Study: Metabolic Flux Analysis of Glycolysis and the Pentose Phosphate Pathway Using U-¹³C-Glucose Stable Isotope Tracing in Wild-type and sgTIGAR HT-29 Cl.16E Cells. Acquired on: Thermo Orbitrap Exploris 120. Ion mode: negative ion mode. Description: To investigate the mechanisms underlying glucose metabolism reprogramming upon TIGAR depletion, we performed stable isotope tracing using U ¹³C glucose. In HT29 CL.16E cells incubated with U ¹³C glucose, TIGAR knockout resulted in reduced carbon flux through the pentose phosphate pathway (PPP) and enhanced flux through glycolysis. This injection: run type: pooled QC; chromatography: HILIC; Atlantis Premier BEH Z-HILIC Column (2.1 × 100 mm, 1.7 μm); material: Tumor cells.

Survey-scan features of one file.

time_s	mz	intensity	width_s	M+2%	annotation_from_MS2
23	729.2982	1.3e6	2	54
23	753.2964	1.2e6	2	71
23	727.2801	1.0e6	2	-
23	705.2967	8.4e5	2	-
23	825.5828	7.9e5	4	-
23	630.4845	6.8e5	3	-
23	1040.8252	6.7e5	3	-
23	890.5917	6.3e5	4	-
23	848.5814	5.2e5	5	-
23	559.4705	4.9e5	3	-
23	1038.8085	4.6e5	2	-
23	669.4365	4.1e5	3	-
23	669.2786	3.1e5	2	-
23	693.2096	3.1e5	2	-
23	560.4737	3.0e5	2	-
23	679.2804	2.0e6	3	-
23	866.5890	1.5e6	5	-
23	1012.7938	1.4e6	3	-
23	850.5963	1.3e6	3	-
23	838.5580	1.2e6	4	-	C44H82NNaO10P-
23	827.5941	1.0e6	5	-
23	774.5348	9.5e5	4	-
23	892.6055	8.9e5	3	-
23	824.5805	8.9e5	3	-
23	653.2654	7.4e5	3	-
23	533.4544	6.6e5	3	-
23	667.2804	5.5e5	1	-
23	718.4745	4.4e5	4	-
23	534.4584	4.0e5	2	-
23	840.5743	1.7e6	5	-
23	804.6125	1.4e6	5	-
23	830.5870	1.3e6	6	-
23	986.7762	9.0e5	3	-
23	984.7611	7.4e5	2	-
23	719.4857	5.8e5	4	-
24	816.5750	2.9e7	6	-	PC 34:2, C42H80NO8P [M+CH3COO]-
24	844.6060	9.4e6	6	18	PC 36:2, C44H84NO8P [M+CH3COO]-
24	746.5118	5.8e6	4	-
24	720.4957	4.9e6	4	-	C41H72NO7P [M-H]-
24	722.5099	2.8e6	4	17
24	748.5234	2.6e6	4	28
24	773.5395	2.5e6	6	19	PG 36:2, C42H79O10P [M-H]-
24	814.5590	2.2e6	5	-	PC 34:3, C42H78NO8P [M+CH3COO]-
24	799.5601	1.9e6	5	-
24	771.5292	1.5e6	4	-
24	772.5281	1.4e6	4	-
24	802.5982	1.4e6	6	-
24	801.5773	1.1e6	5	-
24	1014.8072	7.9e5	3	-
24	812.5434	7.6e5	5	-
24	826.5958	7.3e5	4	-
24	738.5107	6.1e5	4	-
24	828.6114	6.0e5	5	-
24	655.2630	5.9e5	2	-
24	1010.7791	4.7e5	3	-
24	734.5017	3.9e5	5	-
24	580.2673	3.6e5	3	-
24	662.4044	3.5e5	4	-
24	900.5925	3.3e5	9	-
24	790.5592	2.8e7	6	13
24	788.5443	1.7e7	5	-	PC 32:2, C40H76NO8P [M+CH3COO]-
24	762.5300	1.0e7	5	-
24	842.5897	2.1e6	6	-
24	804.5729	1.6e6	6	-
24	802.5575	1.6e6	6	-	C42H80NO8P [M+HCOO]-
24	742.5387	1.3e6	6	30
24	776.5431	1.1e6	6	-
24	716.5219	1.1e6	4	-
24	839.5629	6.8e5	6	-
24	740.5231	4.6e5	4	-
24	792.5283	4.1e5	7	-
24	556.2673	3.9e5	3	-
24	787.5303	3.8e5	4	-
24	433.3318	3.6e5	4	-
25	776.5809	2.9e6	6	13	C40H80NO7P [M+CH3COO]-
25	714.5069	2.1e6	5	-
25	872.5621	8.0e5	7	21
25	819.5502	6.9e5	7	-
25	534.2835	4.1e5	3	-
25	736.5169	1.7e6	6	-
25	898.5780	8.8e5	7	-
26	688.4915	8.2e5	5	21
26	694.4662	4.8e5	5	-
26	822.5663	3.7e5	6	-
26	793.5324	9.2e5	7	19
26	686.4765	6.1e5	5	-
26	791.5225	4.7e5	7	-
26	717.5260	4.0e5	7	-
26	477.3429	2.8e5	3	-
27	708.4448	2.4e6	5	8	C35H67NO11P-
27	734.4604	1.7e6	5	-
27	870.5471	4.4e5	7	-
27	820.5556	4.0e5	7	-
27	706.4294	1.4e6	5	-
27	821.5620	4.7e5	8	-
27	632.3924	3.1e5	7	-
27	766.5074	2.8e5	6	-
28	680.4138	7.1e5	6	-
28	654.3407	3.4e5	4	-
28	608.3565	4.0e6	5	7	C29H55NO10P-
28	761.5804	1.4e6	5	18
28	534.3197	6.9e5	4	-
28	760.5680	5.4e5	5	-
28	606.3407	4.6e5	5	-
28	630.3407	4.0e5	4	-
28	508.3039	3.0e5	4	-
28	632.3558	2.9e5	4	-
29	591.3409	2.9e5	4	-
30	580.3255	2.6e6	5	-	C27H51NO10P-
30	759.5651	9.9e5	6	-	C41H80N2O8P-
30	582.3409	1.1e6	5	-
30	733.5493	5.8e5	5	18	C39H78N2O8P-
30	554.3113	3.7e5	4	-
30	414.2130	3.3e5	3	-
31	610.2759	4.0e5	4	-
32	552.2728	6.3e6	4	-
32	506.2884	5.4e6	4	4	C24H45NO8P-
32	554.2881	2.7e6	4	-
32	909.5483	4.5e5	3	-
32	613.2504	3.2e5	4	-
32	782.4956	3.0e5	3	-
32	726.4556	2.9e5	3	-
32	810.5282	2.8e5	4	-
32	528.2729	8.1e6	4	-	C26H43NO8P-
32	526.2571	7.1e6	3	-
32	478.2577	3.4e6	2	-
32	582.3761	2.9e6	3	8
32	758.4970	2.8e6	3	-	PS 34:2, C40H74NO10P [M-H]-
32	835.5325	2.7e6	2	17
32	833.5173	2.5e6	2	-	PI 34:2, C43H79O13P [M-H]-
32	807.5018	2.4e6	2	17	PI 32:1, C41H77O13P [M-H]-
32	786.5283	2.4e6	3	-	PS 36:2, C42H78NO10P [M-H]-
32	760.5119	2.3e6	3	-	PS 34:1, C40H76NO10P [M-H]-
32	861.5485	1.6e6	3	-	PI 36:2, C45H83O13P [M-H]-
32	732.4813	1.5e6	2	-	PS 32:1, C38H72NO10P [M-H]-
32	504.2733	1.1e6	3	-	C24H43NO8P-
32	883.5322	1.1e6	3	-
32	530.2887	1.0e6	4	-
32	885.5480	9.5e5	3	-
32	626.3459	9.2e5	3	-
32	628.3612	8.6e5	3	10
32	863.5626	7.9e5	3	-
32	509.2873	7.0e5	3	-
32	857.5166	6.5e5	3	-
32	859.5319	6.2e5	2	-
32	492.3456	6.1e5	5	-
32	604.3615	5.7e5	3	-
32	881.5172	5.5e5	3	-
32	583.3396	5.2e5	8	25
32	538.3522	5.1e5	4	-
32	784.5122	5.0e5	3	-
32	662.3649	4.8e5	3	-
32	887.5622	4.5e5	3	-
32	508.3409	4.5e5	3	-
32	502.2574	3.6e5	3	-
32	492.2729	3.1e5	3	-
33	554.3459	1.3e7	2	5	C26H53NO9P-
33	580.3615	1.2e7	2	-	C28H55NO9P-
33	552.3303	5.3e6	2	-
33	480.3093	4.2e6	2	4
33	540.3666	2.9e6	2	9	C26H55NO8P-
33	506.3246	2.1e6	2	-
33	464.3143	1.7e6	2	-
33	566.3823	1.1e6	3	-
33	805.4859	1.0e6	2	-
33	602.3460	8.9e5	2	-
33	537.3308	8.6e5	2	-
33	568.3974	8.5e5	2	13
33	563.3462	7.0e5	2	-
33	578.3460	6.7e5	3	-
33	466.3299	6.1e5	3	-
33	568.3616	5.0e5	2	-
33	678.3982	4.9e5	3	-
33	481.2568	4.9e5	2	-
33	401.0867	4.7e5	1	-
33	566.3467	4.6e5	2	-
33	779.4712	4.5e5	2	-
33	600.3299	4.5e5	2	-
33	636.3491	4.4e5	3	-
33	450.2065	4.0e5	1	-
33	450.2980	3.9e5	2	-
33	557.3216	3.8e5	3	-
33	739.4102	3.8e5	2	-
33	780.4772	3.7e5	3	-
33	751.3998	3.2e5	1	-
33	435.2515	3.0e5	3	-
33	740.4903	3.0e5	2	-
33	478.2933	5.6e6	2	-
33	500.2780	4.6e6	2	-
33	524.2777	4.2e6	2	-	LPE 22:6, C27H44NO7P [M-H]-
33	498.2624	3.3e6	2	-	LPE 20:5, C25H42NO7P [M-H]-
33	436.2830	3.1e6	2	-	C21H43NO6P-
33	526.2929	1.6e6	2	9
33	450.2624	1.6e6	2	-	LPE 16:1, C21H42NO7P [M-H]-
33	699.4167	1.5e6	2	-
33	639.3952	1.3e6	2	8
33	526.3149	1.2e6	2	-
33	452.2783	1.2e6	2	-
33	498.2887	1.0e6	2	-
33	514.3242	8.0e5	2	-
33	713.3960	7.6e5	2	-
33	502.2938	7.3e5	2	-
33	664.4183	6.5e5	3	-
33	653.3747	6.5e5	2	-
33	462.2987	5.9e5	2	-
33	476.2779	4.8e5	3	-
33	725.3878	4.7e5	2	-
33	702.3908	4.5e5	3	-
33	676.3825	3.9e5	2	-
33	753.4169	3.6e5	2	-
33	535.3157	2.9e5	3	-
33	725.4342	2.8e5	3	-
33	418.0688	8.7e5	2	-
33	777.4490	5.3e5	4	-
33	751.4362	4.1e5	4	-
66	438.0265	3.4e5	10	3
80	522.2838	3.9e5	58	-	C24H45NO9P-
81	597.3048	4.5e5	53	-	LPI 18:1, C27H51O12P [M-H]-
95	401.8984	1.2e6	4	-
95	757.7822	6.2e5	4	13
95	732.0384	5.4e5	4	6
95	817.0159	5.1e5	4	8
95	842.7595	5.1e5	3	-
95	826.7857	4.1e5	4	7
95	832.9898	4.0e5	4	-
95	986.9707	3.6e5	4	9
95	1002.9446	3.5e5	4	15
96	571.8534	9.6e5	4	5
96	486.8759	9.0e5	4	4
96	656.8310	7.7e5	3	5
96	672.8049	6.7e5	4	11
96	741.8084	6.0e5	3	6
96	901.9931	4.8e5	4	7
96	647.0609	3.9e5	4	6
96	917.9670	3.8e5	4	14
96	927.7370	3.3e5	4	13
96	773.7563	2.9e5	3	19
96	911.7630	2.9e5	3	8
96	587.8274	6.3e5	4	10
96	502.8499	4.1e5	4	9
96	417.8723	3.2e5	4	-
96	748.0124	3.2e5	3	10
132	515.1385	4.7e5	6	6
132	702.1992	4.5e5	5	9
132	538.1932	9.4e5	4	6	C25H32NO12-
132	620.1962	8.0e5	4	7
132	433.1354	4.5e5	5	4
132	807.2567	4.0e5	4	11
132	725.2539	3.3e5	3	10
139	518.2434	4.1e5	4	4
140	447.1699	3.7e5	5	3
140	600.2466	3.3e5	4	3
140	529.1730	2.9e5	5	-
153	429.1544	4.7e5	4	4	C22H22N4NaO4-
171	459.1964	1.2e6	2	4
200	421.0781	1.0e6	3	7
200	608.1604	8.7e5	3	7
200	427.0859	5.5e5	5	-
200	827.1891	4.1e5	3	18
201	405.1041	2.6e6	3	3
201	399.0961	1.5e6	3	7
201	789.2327	6.9e5	3	11
201	586.1793	6.7e5	3	4
201	811.2150	5.2e5	3	12
201	624.1340	3.6e5	3	13
201	992.2867	3.6e5	2	20
201	468.1002	2.9e5	3	-
207	471.0793	7.9e5	2	-
207	470.0827	3.7e5	2	-
216	471.0789	4.9e5	3	6
216	441.1418	3.7e5	3	-
224	1014.7377	3.0e5	8	105
225	524.8541	5.2e5	9	-
225	916.7606	5.1e5	8	-
225	622.8308	5.6e5	9	77
225	818.7845	5.0e5	9	90
225	428.8745	3.7e5	9	-
226	720.8077	5.0e5	9	-
226	883.7671	3.2e5	8	-
227	918.7592	4.1e5	9	-
227	534.9226	3.9e5	11	14
228	884.7624	1.2e6	9	-
228	924.8321	5.6e5	10	56
228	426.8770	5.6e5	9	-
228	984.7380	4.3e5	9	20
228	436.9455	3.4e5	11	-
228	630.9013	1.4e6	10	-
228	748.8492	9.8e5	7	14
228	826.8550	8.1e5	10	57
228	454.9174	4.8e5	7	-
228	590.8317	4.8e5	10	-
228	722.8058	4.5e5	9	-
228	526.8517	3.5e5	9	-
229	450.9214	1.4e7	8	30
229	646.8753	1.2e7	7	44
229	548.8984	1.0e7	8	38
229	744.8522	7.4e6	7	59
229	842.8287	5.1e6	7	64
229	940.8054	2.8e6	7	74
229	882.7639	1.7e6	8	-
229	784.7870	1.6e6	9	62
229	1038.7825	1.6e6	7	80
229	650.8724	1.0e6	7	-
229	846.8261	8.7e5	7	17
229	730.8766	6.4e5	10	20
229	632.8997	5.7e5	10	-
229	1042.7800	4.9e5	7	22
229	980.7407	1.4e6	8	81
229	728.8782	1.1e6	10	-
229	588.8335	1.1e6	9	-
229	552.8952	6.2e5	7	-
229	944.8029	6.1e5	8	22
229	886.7613	3.8e5	8	-
229	604.8650	3.4e5	9	-
229	490.8566	3.4e5	10	-
229	1022.8091	2.8e5	10	78
230	686.8103	1.7e6	10	53
230	434.9475	1.5e6	11	-
230	532.9244	1.3e6	10	-
230	506.8878	2.8e5	10	-
230	642.8801	3.1e5	2	-
231	544.9032	3.5e5	2	-
231	446.9265	3.1e5	2	-
231	740.8569	3.1e5	2	-
231	964.7672	3.0e5	9	77
232	768.8135	4.3e5	7	57
232	866.7904	4.1e5	6	60
233	670.8366	3.8e5	9	44
234	399.1506	4.0e5	2	-
247	596.9447	4.2e5	2	35
247	433.9742	4.0e5	2	20
247	743.9412	3.0e5	2	42
247	580.9707	6.2e5	2	25
247	499.0510	4.6e5	2	-
247	558.9892	4.6e5	2	26
247	521.0330	4.2e5	2	-
247	537.0069	3.2e5	2	25
247	771.0617	3.0e5	1	-
248	564.9968	7.7e5	1	-
248	418.0003	6.8e5	2	12
248	543.0160	4.0e5	2	19
248	727.9675	3.8e5	2	35
249	416.0524	1.3e7	2	-
249	580.0584	1.6e7	2	-
249	498.0554	1.3e7	2	-
249	704.0829	6.5e6	1	-
249	622.0800	5.2e6	1	-
249	780.0311	5.0e6	1	-
249	698.0283	4.8e6	1	-
249	786.0858	4.7e6	1	-
249	990.0738	4.2e6	1	-
249	540.0774	4.1e6	2	-
249	534.0223	3.6e6	2	-
249	452.0192	3.4e6	2	-
249	868.0887	3.2e6	1	-
249	458.0745	2.9e6	2	-
249	862.0347	2.7e6	1	-
249	944.0363	1.8e6	1	-
250	690.9934	3.0e6	5	-
250	854.9988	1.1e6	8	-
250	692.9914	7.9e5	5	-
250	444.9840	1.4e6	5	-
250	772.9947	1.4e6	3	-
250	1019.0033	7.6e5	9	-
250	633.1227	6.5e5	4	-
250	865.0270	6.4e5	11	-
251	774.0745	1.8e7	3	5
251	608.9901	2.2e6	7	-
251	800.0494	1.6e6	10	-
251	587.1031	1.5e6	3	-
251	505.1000	1.3e6	2	-
251	669.1053	1.2e6	2	-
251	833.1117	1.1e6	2	-
251	882.0516	1.1e6	9	-
251	537.0164	1.0e6	8	-
251	783.0248	9.0e5	7	-
251	550.0486	7.1e5	2	-
251	528.9841	6.7e5	4	-
251	915.1139	6.6e5	2	-
251	692.0716	1.9e7	3	5
251	610.0686	1.9e7	3	5
251	528.0657	1.5e7	3	-
251	446.0629	1.3e7	3	-
251	856.0776	1.2e7	3	8
251	938.0799	7.9e6	3	11
251	1020.0830	5.9e6	3	-
251	963.0513	5.3e6	10	-
251	751.1078	1.4e6	2	-
251	701.0220	1.3e6	11	-
251	619.0193	1.2e6	8	-
251	1031.5679	1.2e6	3	-
251	937.0006	9.7e5	7	-
251	717.0832	5.9e5	7	-
251	1043.5508	5.1e6	7	-
251	718.0464	2.2e6	11	-
251	610.9882	9.9e5	5	-
251	470.0541	6.1e5	11	-
252	797.0405	1.1e8	11	-
252	1002.0478	7.0e6	8	-
252	961.5476	2.4e6	7	-
